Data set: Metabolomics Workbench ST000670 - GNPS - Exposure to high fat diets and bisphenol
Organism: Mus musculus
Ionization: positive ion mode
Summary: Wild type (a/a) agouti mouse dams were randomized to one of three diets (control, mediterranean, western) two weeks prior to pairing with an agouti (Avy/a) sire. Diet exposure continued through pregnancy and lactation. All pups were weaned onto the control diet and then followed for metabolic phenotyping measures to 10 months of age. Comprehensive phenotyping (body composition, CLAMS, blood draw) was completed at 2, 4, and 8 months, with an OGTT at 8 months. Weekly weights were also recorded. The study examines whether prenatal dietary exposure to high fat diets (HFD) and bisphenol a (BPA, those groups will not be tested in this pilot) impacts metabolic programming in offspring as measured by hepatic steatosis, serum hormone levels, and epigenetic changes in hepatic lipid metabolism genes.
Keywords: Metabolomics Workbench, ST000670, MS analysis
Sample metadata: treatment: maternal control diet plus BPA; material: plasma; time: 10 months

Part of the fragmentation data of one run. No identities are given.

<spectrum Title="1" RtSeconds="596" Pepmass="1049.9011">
<x>184.0724 621.4882 623.5035 647.5017 946.7732 951.7470 968.7687 1049.9001</x>
<height>98 44 124 299 52 65 999 598</height>
</spectrum>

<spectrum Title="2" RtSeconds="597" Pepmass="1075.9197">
<x>184.0728 623.5067 647.5009 795.6734 968.7672 1049.8967 1075.9130</x>
<height>257 33 67 25 359 583 999</height>
</spectrum>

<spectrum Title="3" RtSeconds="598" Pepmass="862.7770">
<x>547.4739 551.5011 559.4704 573.4809 599.5013 760.5760 844.7456 856.7377 859.7501 862.7770</x>
<height>138 146 215 155 342 271 163 942 999 518</height>
</spectrum>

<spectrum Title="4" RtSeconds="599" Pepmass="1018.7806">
<x>671.5063 673.5218 697.5210 964.8281 973.7216 973.8031 1018.7881</x>
<height>52 47 51 47 361 999 667</height>
</spectrum>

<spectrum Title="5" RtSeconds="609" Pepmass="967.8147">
<x>88.1130 89.1161 940.8304 954.7507 954.8461</x>
<height>613 59 178 999 312</height>
</spectrum>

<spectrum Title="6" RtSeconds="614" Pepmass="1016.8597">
<x>951.7439 951.8173 1016.8684</x>
<height>999 371 173</height>
</spectrum>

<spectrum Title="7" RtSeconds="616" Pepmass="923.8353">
<x>287.2381 575.5051 576.5090 601.5208 602.5248 623.5051 624.5094 625.5210 626.5248 906.7657</x>
<height>73 276 326 794 999 205 299 179 268 482</height>
</spectrum>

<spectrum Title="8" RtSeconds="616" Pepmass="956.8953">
<x>102.1290 927.7441 927.8203 930.7563 930.8322 939.7703</x>
<height>999 958 302 326 189 104</height>
</spectrum>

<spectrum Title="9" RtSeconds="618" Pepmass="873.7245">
<x>573.4896 574.4937 575.5046 576.5069 577.5207 578.5239 599.5052 600.5081 602.5239 856.7491</x>
<height>108 203 704 999 88 153 461 788 153 637</height>
</spectrum>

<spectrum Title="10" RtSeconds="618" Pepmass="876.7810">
<x>574.4942 575.5036 576.5081 577.5136 578.5183 599.5034 600.5085 602.5195 856.7485 876.7849</x>
<height>123 567 999 106 150 283 618 136 110 541</height>
</spectrum>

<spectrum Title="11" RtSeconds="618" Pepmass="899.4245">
<x>263.2383 599.5024 600.5067 601.5176 602.5214 603.5375 604.5365 864.7529 881.7613 882.7614</x>
<height>70 812 641 999 785 88 98 91 219 796</height>
</spectrum>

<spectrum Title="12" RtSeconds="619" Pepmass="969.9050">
<x>88.1139 89.1166 942.8502</x>
<height>999 100 49</height>
</spectrum>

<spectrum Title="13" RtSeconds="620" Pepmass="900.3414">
<x>576.5078 599.5050 600.5090 601.5168 602.5234 603.5282 604.5393 626.5237 882.7648 883.7690</x>
<height>58 223 618 686 999 508 68 43 205 343</height>
</spectrum>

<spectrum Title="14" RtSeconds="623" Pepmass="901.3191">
<x>577.5155 578.5222 579.5271 580.5288 601.5122 602.5196 627.5257 860.7717 884.7683 901.3201</x>
<height>363 819 999 326 448 261 297 435 307 351</height>
</spectrum>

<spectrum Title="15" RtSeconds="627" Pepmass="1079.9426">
<x>184.0737 795.6736 929.7568 955.7726 1079.9482</x>
<height>144 19 42 352 999</height>
</spectrum>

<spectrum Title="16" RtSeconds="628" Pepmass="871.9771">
<x>367.3364 369.3523 688.6031</x>
<height>115 999 189</height>
</spectrum>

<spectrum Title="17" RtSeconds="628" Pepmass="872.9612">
<x>367.3354 369.3533 551.5079 575.5029 577.5230 599.5063 601.5181 688.5220 688.6055 855.7410</x>
<height>121 999 357 602 72 398 68 93 347 240</height>
</spectrum>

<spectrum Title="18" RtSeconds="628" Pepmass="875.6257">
<x>575.5026 576.5056 577.5176 578.5207 601.5184 602.5220 603.5372 604.5370 858.7641 872.9858</x>
<height>779 945 681 809 753 999 115 222 363 60</height>
</spectrum>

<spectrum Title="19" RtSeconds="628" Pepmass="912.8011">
<x>608.8610 609.8687 610.8735 611.8802 879.7434 894.8600 912.8047</x>
<height>113 115 95 61 999 48 404</height>
</spectrum>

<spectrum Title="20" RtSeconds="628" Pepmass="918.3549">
<x>612.8871 613.8911 614.9003 918.3513</x>
<height>224 999 232 955</height>
</spectrum>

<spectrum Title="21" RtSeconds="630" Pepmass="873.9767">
<x>161.1332 243.2117 369.3524 575.5039 577.5190 601.5198 603.5341 714.6186 857.7606</x>
<height>45 40 999 980 838 945 80 87 114</height>
</spectrum>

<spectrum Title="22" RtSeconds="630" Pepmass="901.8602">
<x>578.5231 599.5038 600.5074 601.5167 602.5203 603.5331 604.5361 628.5389 866.7681 884.7771</x>
<height>129 188 305 999 940 768 820 160 93 650</height>
</spectrum>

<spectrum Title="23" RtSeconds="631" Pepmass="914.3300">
<x>600.5045 601.5177 602.5212 603.5330 604.5367 609.8669 610.8732 611.8793 612.8855 914.3297</x>
<height>91 294 539 215 409 206 250 168 95 999</height>
</spectrum>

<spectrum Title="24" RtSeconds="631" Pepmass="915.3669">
<x>609.8672 610.8741 611.8804 612.8862 613.8909</x>
<height>177 967 999 578 210</height>
</spectrum>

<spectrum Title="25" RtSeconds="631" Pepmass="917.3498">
<x>610.8731 611.8796 612.8867 613.8937 614.8961 915.3343 917.3469</x>
<height>28 67 586 308 25 38 999</height>
</spectrum>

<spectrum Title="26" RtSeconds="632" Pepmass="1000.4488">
<x>625.5189 651.5350 653.5489 655.5682 679.5633 970.8793 982.7919 983.4129 983.7947 983.8818</x>
<height>109 96 421 58 168 765 295 101 999 97</height>
</spectrum>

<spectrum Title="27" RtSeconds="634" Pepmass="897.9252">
<x>561.4884 563.5051 565.5193 575.5040 577.5201 589.5205 600.5061 603.5339 862.7864</x>
<height>59 448 266 270 239 444 59 179 999</height>
</spectrum>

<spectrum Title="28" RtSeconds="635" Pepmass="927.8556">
<x>577.5202 578.5239 603.5364 604.5398 627.5361 628.5400 630.5551 653.5513 654.5552 910.7961</x>
<height>330 541 320 615 406 902 378 204 513 999</height>
</spectrum>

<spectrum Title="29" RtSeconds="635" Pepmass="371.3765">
<x>133.1004 135.1164 147.1159 149.1322 161.1319 162.1350 175.1489 215.1786 259.2406 369.3516</x>
<height>95 117 234 100 264 88 105 98 88 999</height>
</spectrum>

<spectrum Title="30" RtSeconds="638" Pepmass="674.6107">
<x>161.1317 305.2472 369.3515 370.3564 385.3127 386.3143 397.3107 398.3172 411.3292 465.3754</x>
<height>62 116 999 599 156 102 105 67 72 68</height>
</spectrum>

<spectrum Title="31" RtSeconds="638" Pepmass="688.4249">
<x>369.3520 370.3555 673.5889 674.5978</x>
<height>130 103 173 999</height>
</spectrum>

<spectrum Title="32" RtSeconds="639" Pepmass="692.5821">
<x>369.3530 370.3564 371.3601</x>
<height>441 999 631</height>
</spectrum>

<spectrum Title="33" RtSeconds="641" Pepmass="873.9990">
<x>575.5023 576.5188 577.5200 600.4969 601.5208 786.6022</x>
<height>81 68 999 42 62 52</height>
</spectrum>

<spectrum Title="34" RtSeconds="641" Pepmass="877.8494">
<x>575.5040 576.5081 577.5189 578.5215 579.5344 580.5378 603.5353 604.5383 860.7787</x>
<height>77 144 678 999 69 117 447 813 60</height>
</spectrum>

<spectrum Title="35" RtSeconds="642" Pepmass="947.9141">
<x>88.1133 89.1166 610.8771 611.8828 612.8896 613.8923 642.9308 643.9358 644.9443 881.7578</x>
<height>935 116 77 59 113 69 96 228 154 999</height>
</spectrum>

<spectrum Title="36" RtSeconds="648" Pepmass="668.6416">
<x>369.3533 370.3571 371.3606</x>
<height>380 999 685</height>
</spectrum>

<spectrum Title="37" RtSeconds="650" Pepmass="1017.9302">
<x>369.3524 601.5190 603.5342 617.5504 619.5663 899.8075 916.8327 1017.9372</x>
<height>417 260 88 392 270 49 999 795</height>
</spectrum>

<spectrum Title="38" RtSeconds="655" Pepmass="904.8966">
<x>575.5043 577.5195 603.5349 605.5491 607.5656 631.5662 887.8054</x>
<height>325 320 637 999 356 583 46</height>
</spectrum>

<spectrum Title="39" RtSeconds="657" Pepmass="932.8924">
<x>601.5208 602.5245 603.5316 605.5446 631.5664 632.5709 633.5792 634.5867 635.5901 930.8508</x>
<height>456 284 532 156 766 393 999 270 303 246</height>
</spectrum>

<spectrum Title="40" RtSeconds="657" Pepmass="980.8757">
<x>633.5814 659.6009 935.8066 936.8103 936.8948 980.8663</x>
<height>131 48 112 999 118 643</height>
</spectrum>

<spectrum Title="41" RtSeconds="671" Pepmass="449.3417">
<x>59.0616 149.0222 167.0346 167.0459 279.1592 301.1403 383.3336 383.3703 391.2885 413.2681</x>
<height>149 224 79 86 102 156 85 74 360 999</height>
</spectrum>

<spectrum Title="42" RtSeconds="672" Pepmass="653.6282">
<x>251.0409 363.1796 419.2554 475.2907 478.3864 478.4330 491.0594 492.3227 492.4049 653.6192</x>
<height>93 63 67 127 999 96 65 186 838 203</height>
</spectrum>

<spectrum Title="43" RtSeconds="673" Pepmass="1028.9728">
<x>88.1127 599.5034 601.5222 685.6124 687.6289 967.8680 984.8947 999.9104 1028.9620</x>
<height>49 267 85 92 709 198 999 203 126</height>
</spectrum>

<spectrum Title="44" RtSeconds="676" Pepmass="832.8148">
<x>243.2155 369.3519 439.3877 533.5287 535.5465 559.5443 561.5653 565.5585 656.6377 832.8116</x>
<height>58 999 45 69 360 419 56 390 98 883</height>
</spectrum>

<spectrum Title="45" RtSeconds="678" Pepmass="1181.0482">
<x>601.5215 881.7559 883.7817 934.8831 989.8504 1181.0415</x>
<height>42 78 103 134 999 403</height>
</spectrum>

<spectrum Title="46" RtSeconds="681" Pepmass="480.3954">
<x>88.1122 89.1172 149.0251 301.1399 391.2842 413.2679 480.3963</x>
<height>207 81 105 58 184 999 88</height>
</spectrum>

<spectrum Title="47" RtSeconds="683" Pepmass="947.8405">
<x>599.5040 601.5200 643.6038 645.6206 647.6324 669.6201 921.8254 925.8624 942.8844 947.8430</x>
<height>27 24 88 271 15 12 132 106 309 999</height>
</spectrum>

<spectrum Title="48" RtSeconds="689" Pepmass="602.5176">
<x>88.1128 212.1337 251.0457 325.2166 363.1710 419.2326 475.2957 492.3271 492.4044 602.5151</x>
<height>202 50 63 80 195 51 226 208 999 312</height>
</spectrum>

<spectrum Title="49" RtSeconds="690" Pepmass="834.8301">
<x>184.0726 535.5443 561.5598 695.5559 695.5820 760.5842 834.8297</x>
<height>208 151 164 45 46 999 244</height>
</spectrum>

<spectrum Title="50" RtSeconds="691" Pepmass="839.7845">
<x>184.0746 535.5467 561.5632 563.5826 695.5637 760.5823 817.7959 834.6021 834.8268 839.7839</x>
<height>101 297 353 65 44 618 32 428 542 999</height>
</spectrum>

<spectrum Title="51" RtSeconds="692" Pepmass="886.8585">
<x>551.5042 565.5569 579.5327 587.5783 589.5931 593.5862 849.8298 866.8085 866.8503 886.8585</x>
<height>63 127 131 110 196 999 79 301 287 309</height>
</spectrum>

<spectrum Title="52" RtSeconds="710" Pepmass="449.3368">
<x>59.0625 414.2873 449.3434</x>
<height>780 52 999</height>
</spectrum>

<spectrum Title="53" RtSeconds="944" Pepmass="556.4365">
<x>89.0601 133.0855 177.1111 327.2017 371.2277 413.2716 414.2652 521.4662 539.4221 556.4423</x>
<height>12 52 45 19 239 15 18 13 41 999</height>
</spectrum>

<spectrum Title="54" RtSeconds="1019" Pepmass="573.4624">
<x>59.0628 384.3161 415.2733 471.1948 513.2618 538.4888 573.4644</x>
<height>273 15 38 43 18 18 999</height>
</spectrum>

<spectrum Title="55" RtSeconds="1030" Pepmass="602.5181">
<x>88.1127 212.1172 427.3028 483.3640 602.5165</x>
<height>429 318 47 165 999</height>
</spectrum>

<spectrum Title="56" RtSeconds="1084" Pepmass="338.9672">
<x>177.0050 195.0166 210.9617 237.0287 237.0628 250.9761 253.0044 274.9758 292.9851 338.9672</x>
<height>306 574 159 494 198 191 214 432 999 484</height>
</spectrum>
